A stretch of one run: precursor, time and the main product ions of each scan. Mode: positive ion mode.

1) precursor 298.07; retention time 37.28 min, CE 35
146.98	20.4
233.94	100.0
279.93	2.2

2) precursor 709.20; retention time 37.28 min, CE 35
247.10	17.7
408.21	38.0
478.24	21.2
483.84	18.3
515.51	19.3
517.30	22.4
530.66	18.5
544.54	26.9
546.19	37.1
547.15	62.5
593.38	29.2
600.98	19.6
608.75	31.2
616.33	23.9
633.77	24.3
634.95	18.1
635.92	18.7
655.94	32.2
658.86	22.7
661.97	21.6
664.98	37.9
672.27	32.1
673.18	45.5
690.34	76.3
691.32	100.0
694.28	28.1
696.32	23.8
699.40	57.7

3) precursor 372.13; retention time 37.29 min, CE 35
115.96	8.3
146.90	11.4
166.14	8.3
191.86	53.1
193.07	76.8
208.07	12.8
210.62	11.6
215.12	16.9
231.12	59.6
250.94	16.5
261.88	8.1
274.11	9.9
283.01	8.1
283.64	14.0
291.00	9.4
307.12	9.4
307.98	8.8
309.48	19.9
311.04	11.5
315.28	11.2
322.85	11.1
326.72	15.2
327.65	17.5
349.22	13.5
354.06	100.0
355.04	69.9
357.26	8.1
363.64	15.9

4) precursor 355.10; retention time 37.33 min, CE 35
162.99	7.1
163.96	8.3
192.97	64.4
194.03	100.0
227.18	2.1
338.16	5.5
347.05	3.5

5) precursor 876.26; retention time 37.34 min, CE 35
333.22	2.4
350.51	2.7
351.18	14.6
369.13	50.4
530.92	100.0
537.30	2.9
578.59	2.1
632.55	2.3
652.11	7.2
792.49	4.3
828.01	5.8
835.64	2.6
855.22	2.8
858.34	3.2

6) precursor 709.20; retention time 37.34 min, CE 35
364.27	20.2
384.88	27.0
392.11	20.6
428.43	20.5
434.16	25.5
517.10	22.1
538.55	27.2
545.30	42.3
546.44	40.3
547.26	34.6
571.31	19.0
587.81	31.0
622.00	22.0
623.35	19.3
633.15	49.4
646.22	24.8
647.91	25.8
648.84	25.0
663.17	20.2
665.31	28.3
669.59	59.7
684.02	22.8
685.17	46.7
689.69	29.1
690.82	100.0
691.48	27.0
692.26	76.2
693.35	19.4

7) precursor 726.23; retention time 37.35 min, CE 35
384.31	31.1
478.98	30.9
527.31	31.8
546.53	46.6
548.43	32.1
553.36	47.6
564.24	43.0
575.72	33.9
596.47	59.4
606.38	38.7
610.72	58.2
611.83	45.8
633.58	36.1
637.44	48.6
647.75	34.9
678.35	33.9
679.59	90.4
687.21	64.3
689.29	81.0
690.30	70.1
691.41	100.0
693.49	78.3
698.56	35.3
707.20	63.0
708.24	93.4
708.97	54.9
711.61	70.4
713.63	57.9

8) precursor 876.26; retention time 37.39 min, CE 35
346.00	2.7
351.09	17.9
369.02	64.1
531.00	100.0
652.03	7.7
713.78	3.2
806.70	2.1
827.02	2.3
829.32	2.1
835.23	5.8
858.06	5.8

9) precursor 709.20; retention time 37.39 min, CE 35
349.78	33.6
477.35	27.2
502.32	25.8
526.03	29.2
543.24	24.6
544.45	39.7
546.27	22.2
547.23	100.0
575.56	22.3
594.61	23.3
596.94	26.8
607.05	28.1
609.56	26.2
619.25	24.6
637.61	33.7
643.33	51.7
644.22	27.8
660.39	39.6
664.82	21.9
666.37	26.5
669.81	54.8
683.28	32.4
684.43	29.8
689.78	60.9
690.39	22.3
691.31	84.1
692.56	29.4
693.97	35.7

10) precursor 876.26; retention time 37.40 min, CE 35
346.02	5.7
351.03	14.7
352.19	7.0
369.05	69.3
370.07	34.7
531.03	100.0
532.03	67.6
537.22	7.0
574.46	4.6
651.82	5.0
652.72	8.8
750.35	7.6
751.91	9.3
755.59	6.7
764.40	5.6
772.56	5.6
776.27	7.2
793.54	4.6
808.54	7.9
812.38	8.3
827.79	4.2
833.27	8.9
835.26	9.3
840.04	6.4
841.38	5.3
844.75	4.6
858.46	17.5
859.30	6.1

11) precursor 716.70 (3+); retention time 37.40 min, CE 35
333.21	15.1
401.89	9.9
572.25	7.0
580.69	17.0
616.54	25.9
618.30	23.0
622.55	38.7
671.69	6.8
674.00	36.9
677.91	19.5
693.49	24.8
704.80	19.6
757.03	7.3
765.85	32.7
766.50	31.2
784.85	8.7
802.44	18.9
851.92	10.3
899.65	9.1
905.44	29.1
906.42	11.5
908.68	100.0
917.35	10.5
939.69	9.7
972.40	34.7
973.11	42.2
988.48	7.6
1243.43	6.6

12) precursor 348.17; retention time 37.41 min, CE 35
111.90	2.7
115.95	2.6
129.99	2.4
138.85	2.5
156.99	22.3
157.97	47.0
173.99	54.0
175.02	100.0
201.04	6.4
269.16	4.0
270.13	3.2
288.06	18.0
289.16	3.0
313.18	3.0
330.13	90.7
331.21	65.5

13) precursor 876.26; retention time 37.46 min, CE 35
345.83	2.8
351.13	14.6
368.45	2.9
369.06	52.7
439.13	2.3
531.00	100.0
652.04	5.9
857.48	3.2

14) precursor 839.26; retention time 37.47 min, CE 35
308.93	30.9
339.02	8.5
350.94	13.0
369.11	100.0
471.02	85.6
488.34	9.8
501.05	12.0
538.43	9.5
556.33	15.0
610.42	45.3
611.33	22.9
635.77	9.7
651.65	9.1
657.27	11.7
698.50	15.4
741.34	10.7
745.51	18.2
747.07	12.5
793.18	8.7
801.62	31.9
803.22	18.7
810.82	9.0
817.22	10.1
820.36	41.5
821.05	21.0
822.40	11.0
824.53	17.5
829.46	9.7

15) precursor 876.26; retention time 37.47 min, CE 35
291.14	3.6
351.30	16.2
352.06	3.5
368.99	71.2
370.02	27.9
439.20	3.3
490.41	2.8
530.92	100.0
532.03	48.3
537.29	6.6
651.85	8.9
653.13	3.4
669.40	3.4
708.14	4.0
714.84	6.8
745.95	2.8
764.19	3.7
801.40	3.9
808.69	4.3
810.80	3.1
811.49	2.9
814.39	4.9
827.19	3.4
828.35	6.3
858.35	11.6
859.08	6.6
865.25	3.1
866.07	10.6

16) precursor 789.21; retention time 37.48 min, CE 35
303.12	5.1
626.77	2.0
686.62	2.7
687.37	2.8
716.43	33.8
717.06	5.9
740.41	2.9
743.51	3.9
749.66	100.0
756.50	2.0
761.65	2.1
770.29	2.4

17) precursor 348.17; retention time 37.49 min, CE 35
112.01	4.1
115.91	2.3
138.98	3.4
157.01	21.5
157.98	46.7
173.96	53.7
175.00	99.5
201.05	6.7
269.15	3.0
270.15	3.2
288.04	20.6
289.18	4.7
313.04	2.6
330.15	100.0
331.14	75.0

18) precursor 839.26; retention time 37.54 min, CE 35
291.11	20.1
309.10	32.7
339.13	7.9
351.07	8.4
369.18	95.6
471.07	100.0
556.29	8.1
610.35	9.5
651.79	4.6
677.32	4.8
683.52	7.1
698.37	8.3
706.41	4.4
708.84	5.3
714.12	5.6
728.17	5.6
799.29	5.7
802.87	9.7
803.64	5.8
807.13	12.3
817.98	7.9
818.59	5.6
820.44	21.2
821.35	9.4
824.21	6.4
825.48	7.5
827.08	9.1
828.07	5.5

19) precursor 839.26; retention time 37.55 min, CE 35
309.07	36.0
310.32	9.9
350.95	14.2
369.01	96.0
370.00	19.1
471.09	100.0
472.07	38.3
488.43	23.8
514.17	7.9
610.30	8.8
638.38	8.6
711.65	11.8
747.25	12.0
764.13	19.5
778.05	10.9
778.91	10.0
783.05	10.1
788.96	12.5
803.12	16.1
807.83	17.4
810.97	47.8
813.36	15.5
813.97	12.2
814.98	17.9
819.64	32.5
821.62	26.7
822.39	15.0
829.13	15.3

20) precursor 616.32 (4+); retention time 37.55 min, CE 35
352.80	10.4
426.22	25.4
526.31	17.8
528.77	16.6
532.15	15.9
538.27	12.9
557.26	22.7
577.75	10.2
581.43	15.8
587.01	14.6
598.15	11.3
603.11	50.7
607.51	15.7
704.18	79.9
705.17	12.1
740.97	10.8
750.15	22.0
768.67	29.7
777.36	13.5
777.99	14.5
797.82	18.5
806.64	100.0
807.47	10.9
811.86	10.5
812.61	13.2
851.39	21.5
871.38	11.2
880.18	35.3

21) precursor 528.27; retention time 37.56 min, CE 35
184.97	4.8
202.98	100.0
482.08	2.1
492.25	2.4
501.27	4.7
510.19	34.6

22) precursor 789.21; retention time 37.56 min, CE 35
303.14	8.7
465.28	4.2
627.15	4.0
653.44	2.2
658.36	3.0
686.67	6.0
693.07	6.8
716.48	36.7
717.35	11.0
724.52	3.5
733.90	3.8
736.28	4.7
743.62	5.0
749.34	86.1
749.96	100.0
760.98	3.5
764.58	2.5
767.43	2.2
770.60	3.3
771.65	3.0
776.89	6.5
779.59	2.2

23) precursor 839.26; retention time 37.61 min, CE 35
291.06	6.7
308.96	41.5
339.22	6.1
351.07	9.5
368.55	11.5
369.16	100.0
470.93	74.5
488.28	7.0
528.30	6.2
610.32	7.9
665.85	8.3
675.93	6.8
676.87	6.0
681.41	6.1
765.29	15.1
767.42	22.2
770.34	7.3
781.39	8.7
782.33	9.3
783.64	8.0
784.98	7.0
790.22	7.0
802.43	14.8
809.58	12.2
818.51	20.2
820.74	27.9
821.57	6.4
828.54	9.8

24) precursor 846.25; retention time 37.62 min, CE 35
261.10	2.0
321.08	12.0
338.95	52.4
351.10	2.1
369.04	2.1
375.08	2.1
439.04	2.1
472.33	2.8
501.05	100.0
530.93	6.7
569.36	12.3
570.47	4.9
622.20	5.9
683.72	2.9
692.53	2.9
764.86	2.2
784.29	2.2
795.60	2.1
810.57	2.0
827.59	4.8
828.47	2.8
836.31	6.8

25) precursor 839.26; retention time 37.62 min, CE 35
291.10	26.5
308.99	35.6
310.19	12.3
328.30	15.8
338.59	13.3
353.04	14.5
368.96	100.0
370.13	31.0
471.05	58.1
472.19	25.2
480.42	9.2
488.62	14.7
638.20	23.3
651.95	25.3
666.94	12.5
669.47	22.1
712.38	11.4
719.64	9.3
725.28	10.2
749.84	13.9
766.79	9.1
778.44	9.5
792.41	9.2
796.39	16.3
812.26	15.5
821.28	21.3
822.12	22.9
825.90	12.4

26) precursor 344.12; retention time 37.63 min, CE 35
104.95	3.2
181.91	100.0
326.01	3.0

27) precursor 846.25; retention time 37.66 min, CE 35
321.02	17.9
339.10	49.5
369.11	4.0
500.99	100.0
530.92	7.8
569.32	5.0
621.80	7.4
652.06	2.8
684.16	3.6
732.30	3.1
770.27	2.3
778.40	3.6
779.09	2.1
802.62	5.0
827.49	4.4

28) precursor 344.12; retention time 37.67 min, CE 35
104.95	3.1
181.94	100.0
326.19	2.3

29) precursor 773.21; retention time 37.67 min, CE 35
287.08	100.0
297.68	14.5
341.05	12.6
370.07	13.7
449.06	95.8
526.27	10.3
590.20	15.6
610.86	88.1
611.50	14.4
623.82	18.9
626.02	23.2
627.10	14.5
634.43	13.3
648.86	13.8
652.94	12.9
670.97	11.6
684.52	14.8
688.67	23.1
719.75	12.2
727.89	16.6
731.54	44.3
736.63	47.7
739.55	20.7
741.71	20.8
750.61	14.3
754.30	45.7
755.18	20.2
759.73	21.1

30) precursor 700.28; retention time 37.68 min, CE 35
204.68	12.2
234.98	100.0
323.18	30.6
341.15	83.3
343.27	29.1
358.74	24.0
519.35	10.8
520.40	22.2
529.73	17.7
537.95	15.4
550.05	13.7
565.96	19.2
569.50	17.5
581.22	17.0
592.45	13.3
600.78	11.4
610.32	12.0
620.54	11.0
624.37	18.8
641.02	16.5
643.02	16.4
651.70	27.0
655.48	13.0
663.08	11.2
664.43	22.9
670.81	17.8
681.31	32.0
682.33	78.1

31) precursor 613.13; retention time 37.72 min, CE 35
409.98	100.0

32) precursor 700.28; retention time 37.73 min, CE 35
205.16	10.2
234.98	80.8
323.13	18.7
328.19	8.2
341.11	100.0
343.10	14.7
358.38	10.5
416.83	24.9
504.45	9.2
542.12	7.6
552.40	8.3
553.48	7.0
558.41	8.5
585.23	15.7
596.15	13.7
611.39	10.6
618.90	7.2
629.11	7.8
636.10	8.5
647.12	7.5
649.76	7.1
652.34	7.3
653.79	11.2
668.86	10.3
679.00	42.6
682.41	31.9
683.53	15.4
685.26	7.0

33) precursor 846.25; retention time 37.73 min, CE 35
321.10	12.9
339.11	64.6
368.94	3.0
501.06	100.0
531.11	4.5
569.43	4.2
622.04	7.2
634.20	3.6
669.18	2.3
775.39	3.3
795.64	2.6
801.90	3.2
809.23	6.1
810.38	2.4
827.28	2.7

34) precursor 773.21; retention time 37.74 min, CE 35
287.05	100.0
340.93	9.9
412.99	10.5
449.12	96.2
521.72	11.4
545.29	9.5
561.22	13.6
571.37	8.8
592.76	11.3
593.41	16.0
611.08	75.0
622.25	9.7
631.81	13.0
660.14	12.0
688.16	7.6
697.23	10.9
710.32	9.8
729.55	7.3
732.20	8.6
736.12	17.9
737.41	28.6
739.70	9.0
744.61	14.0
745.40	21.3
754.33	20.8
755.09	14.4
756.10	20.1
760.43	8.4

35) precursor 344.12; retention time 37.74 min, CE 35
104.93	3.7
181.94	100.0
326.02	2.8

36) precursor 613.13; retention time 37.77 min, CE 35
409.99	100.0

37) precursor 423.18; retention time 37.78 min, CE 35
293.08	100.0
331.25	2.5
377.09	2.4
404.43	3.2
405.27	28.7

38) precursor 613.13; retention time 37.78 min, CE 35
410.02	46.7
411.02	100.0

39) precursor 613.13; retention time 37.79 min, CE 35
410.01	67.7
411.01	22.2
412.11	100.0

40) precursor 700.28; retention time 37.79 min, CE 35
204.81	10.1
234.96	100.0
271.16	16.4
291.14	9.1
323.10	7.4
341.17	88.7
343.20	14.4
344.41	7.4
358.72	12.7
500.90	8.8
520.60	10.6
537.42	9.2
538.27	26.9
553.36	14.8
554.49	13.1
573.28	10.1
584.17	13.3
585.52	7.1
611.23	8.1
628.20	10.2
638.95	8.9
664.30	10.1
669.90	7.9
672.31	8.2
681.38	14.1
682.44	17.4
683.29	8.2
684.66	11.4

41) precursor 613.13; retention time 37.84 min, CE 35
409.98	100.0

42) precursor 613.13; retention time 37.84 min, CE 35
410.04	44.1
411.00	100.0

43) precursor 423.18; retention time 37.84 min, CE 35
293.08	100.0
404.31	2.1
405.25	25.6

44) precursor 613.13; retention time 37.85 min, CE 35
410.04	79.2
411.16	41.0
412.05	100.0

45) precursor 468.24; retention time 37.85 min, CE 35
184.11	9.6
233.23	9.1
252.11	14.5
253.13	24.3
260.31	6.4
287.93	16.6
290.22	100.0
293.36	6.3
294.25	21.6
303.61	6.9
306.17	26.4
311.43	7.1
322.25	11.4
337.07	19.3
350.13	8.7
355.14	8.0
365.94	15.2
369.39	10.9
392.34	30.1
407.99	8.3
422.15	20.0
432.17	10.8
440.77	15.0
441.95	26.1
450.36	83.6
451.30	6.7
456.60	20.8
459.31	20.2

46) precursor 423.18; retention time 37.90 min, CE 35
293.09	100.0
405.13	30.2

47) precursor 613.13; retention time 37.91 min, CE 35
410.05	39.1
411.01	100.0

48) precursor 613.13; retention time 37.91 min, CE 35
409.99	79.8
411.01	33.2
412.01	100.0

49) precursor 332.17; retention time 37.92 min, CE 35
144.00	35.3
157.04	2.9
157.98	12.2
171.12	3.8
172.01	50.9
189.14	44.6
240.18	4.0
258.12	100.0
259.10	5.2
284.02	4.0
301.19	22.3
314.13	25.5
315.25	58.6

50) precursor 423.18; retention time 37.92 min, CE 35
121.14	2.8
129.95	7.9
146.04	10.4
146.93	7.1
166.20	2.6
175.86	5.9
177.97	17.8
182.05	100.0
242.27	3.2
261.37	2.9
262.30	3.6
293.07	43.7
294.07	37.1
307.09	2.4
325.39	3.5
327.15	2.7
344.14	5.6
360.32	8.4
365.06	6.0
378.15	3.5
381.38	2.6
383.42	3.4
388.15	4.5
396.42	3.2
405.42	11.5
406.22	48.2
407.15	4.7
410.74	3.5

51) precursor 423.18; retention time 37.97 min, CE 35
130.02	4.1
145.91	5.9
147.02	12.0
162.85	3.1
176.12	8.3
178.08	31.4
181.97	100.0
210.00	2.5
242.05	5.5
259.36	4.1
260.04	11.2
293.08	63.3
294.08	93.2
294.69	2.7
325.37	6.6
342.24	4.4
343.16	2.8
344.08	3.0
359.75	3.9
366.55	3.8
368.94	2.8
370.14	2.7
387.25	24.8
388.26	5.6
393.13	2.9
405.38	49.3
406.23	53.6
414.86	5.4

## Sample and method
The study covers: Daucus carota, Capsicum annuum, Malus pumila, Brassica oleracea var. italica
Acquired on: LTQ-FT (Thermo Fisher Scientific)
This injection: isolate: KDRI2022_SE62_KP002; organism: Brassica oleracea var. italica; tissue: stalk and floret
Dataset: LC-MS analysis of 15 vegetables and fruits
